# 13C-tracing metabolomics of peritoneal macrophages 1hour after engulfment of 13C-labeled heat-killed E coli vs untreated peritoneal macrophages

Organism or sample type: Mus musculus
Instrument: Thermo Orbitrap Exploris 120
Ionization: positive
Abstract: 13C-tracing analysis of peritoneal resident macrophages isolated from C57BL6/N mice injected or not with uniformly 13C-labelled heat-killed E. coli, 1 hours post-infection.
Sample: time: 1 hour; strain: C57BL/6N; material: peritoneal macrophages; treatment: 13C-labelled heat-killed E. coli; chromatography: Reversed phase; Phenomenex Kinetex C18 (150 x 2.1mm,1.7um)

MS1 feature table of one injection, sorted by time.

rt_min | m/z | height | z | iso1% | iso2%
0.60 | 207.972 | 4.1e5 | - | - | -
0.60 | 164.008 | 4.1e5 | - | - | -
0.60 | 185.990 | 4.0e5 | - | - | -
0.60 | 199.991 | 3.4e5 | - | - | -
0.60 | 305.001 | 2.4e5 | - | - | -
0.60 | 76.039 | 2.1e5 | - | - | -
0.60 | 234.108 | 1.8e5 | - | - | -
0.60 | 343.025 | 1.6e5 | - | - | -
0.60 | 181.038 | 1.4e5 | - | - | -
0.61 | 169.058 | 1.3e6 | - | - | -
0.61 | 222.889 | 1.1e6 | - | - | -
0.61 | 178.009 | 1.0e6 | 1 | 13 | -
0.61 | 254.824 | 9.8e5 | - | - | -
0.61 | 90.055 | 9.8e5 | 1 | 11 | -
0.61 | 96.922 | 9.2e5 | - | - | -
0.61 | 180.904 | 8.1e5 | - | - | -
0.61 | 106.050 | 7.4e5 | - | - | -
0.61 | 133.061 | 6.8e5 | - | - | -
0.61 | 314.779 | 6.3e5 | - | - | -
0.61 | 138.907 | 6.1e5 | - | - | -
0.61 | 280.847 | 6.0e5 | - | - | -
0.61 | 258.818 | 5.8e5 | - | - | -
0.61 | 198.862 | 5.6e5 | - | - | -
0.61 | 196.865 | 5.4e5 | - | - | -
0.61 | 105.111 | 4.9e5 | - | - | -
0.61 | 282.844 | 4.5e5 | - | - | -
0.61 | 140.904 | 4.1e5 | - | - | -
0.61 | 316.776 | 4.0e5 | - | - | -
0.61 | 238.863 | 3.4e5 | - | - | -
0.61 | 185.960 | 3.2e5 | - | - | -
0.61 | 338.806 | 3.2e5 | - | - | -
0.61 | 227.944 | 3.2e5 | - | - | -
0.61 | 224.886 | 3.2e5 | - | - | -
0.61 | 272.795 | 3.1e5 | - | - | -
0.61 | 340.803 | 2.9e5 | - | - | -
0.61 | 274.187 | 2.7e5 | - | - | -
0.61 | 296.821 | 2.4e5 | - | - | -
0.61 | 285.903 | 2.4e5 | - | - | -
0.61 | 398.762 | 2.2e5 | - | - | -
0.61 | 207.014 | 2.1e5 | - | - | -
0.61 | 235.967 | 2.0e5 | - | - | -
0.61 | 287.900 | 2.0e5 | - | - | -
0.61 | 298.818 | 1.5e5 | - | - | -
0.61 | 207.097 | 1.5e5 | - | - | -
0.61 | 185.032 | 1.3e5 | - | - | -
0.61 | 116.034 | 1.3e5 | - | - | -
0.61 | 229.942 | 1.2e5 | - | - | -
0.61 | 259.946 | 1.1e5 | - | - | -
0.61 | 88.039 | 1.1e5 | - | - | -
0.61 | 274.990 | 9.7e4 | - | - | -
0.61 | 174.075 | 7.9e4 | - | - | -
0.61 | 279.056 | 7.1e4 | - | - | -
0.61 | 148.004 | 1.3e6 | - | - | -
0.61 | 130.050 | 1.2e6 | 1 | 10 | -
0.61 | 120.066 | 8.2e5 | - | - | -
0.61 | 214.006 | 7.7e5 | - | - | -
0.61 | 271.965 | 4.4e5 | - | - | -
0.61 | 142.026 | 3.3e5 | - | - | -
0.61 | 87.044 | 3.2e5 | - | - | -
0.61 | 86.060 | 2.9e5 | - | - | -
0.61 | 164.029 | 2.8e5 | - | - | -
0.61 | 297.967 | 2.8e5 | - | - | -
0.61 | 138.058 | 2.1e5 | - | - | -
0.61 | 176.103 | 2.1e5 | - | - | -
0.61 | 258.865 | 2.1e5 | - | - | -
0.61 | 249.983 | 2.0e5 | - | - | -
0.61 | 207.998 | 1.9e5 | - | - | -
0.61 | 152.093 | 1.7e5 | - | - | -
0.61 | 152.032 | 1.6e5 | - | - | -
0.61 | 124.079 | 1.6e5 | - | - | -
0.61 | 319.949 | 1.3e5 | - | - | -
0.61 | 260.862 | 1.1e5 | - | - | -
0.61 | 391.924 | 1.0e5 | - | - | -
0.61 | 240.860 | 9.7e4 | - | - | -
0.61 | 229.079 | 9.5e4 | - | - | -
0.61 | 400.806 | 9.0e4 | - | - | -
0.61 | 171.982 | 8.4e4 | - | - | -
0.61 | 305.949 | 6.9e4 | - | - | -
0.62 | 114.066 | 1.3e6 | - | - | -
0.62 | 151.071 | 7.8e5 | 1 | 15 | -
0.62 | 153.077 | 7.0e5 | - | - | -
0.62 | 170.042 | 4.9e5 | - | - | -
0.62 | 311.983 | 4.4e5 | - | - | -
0.62 | 289.945 | 3.6e5 | - | - | -
0.62 | 102.055 | 3.1e5 | - | - | -
0.62 | 290.001 | 3.0e5 | - | - | -
0.62 | 333.965 | 2.9e5 | - | - | -
0.62 | 320.866 | 2.4e5 | - | - | -
0.62 | 257.074 | 2.2e5 | - | - | -
0.62 | 342.847 | 2.1e5 | - | - | -
0.62 | 177.087 | 1.9e5 | - | - | -
0.62 | 195.034 | 1.9e5 | - | - | -
0.62 | 101.096 | 1.8e5 | - | - | -
0.62 | 197.041 | 1.4e5 | - | - | -
0.62 | 431.942 | 1.4e5 | - | - | -
0.62 | 199.069 | 1.0e5 | - | - | -
0.62 | 192.987 | 1.0e5 | - | - | -
0.62 | 249.072 | 9.8e4 | - | - | -
0.62 | 135.067 | 8.5e4 | - | - | -
0.62 | 305.918 | 6.9e4 | - | - | -
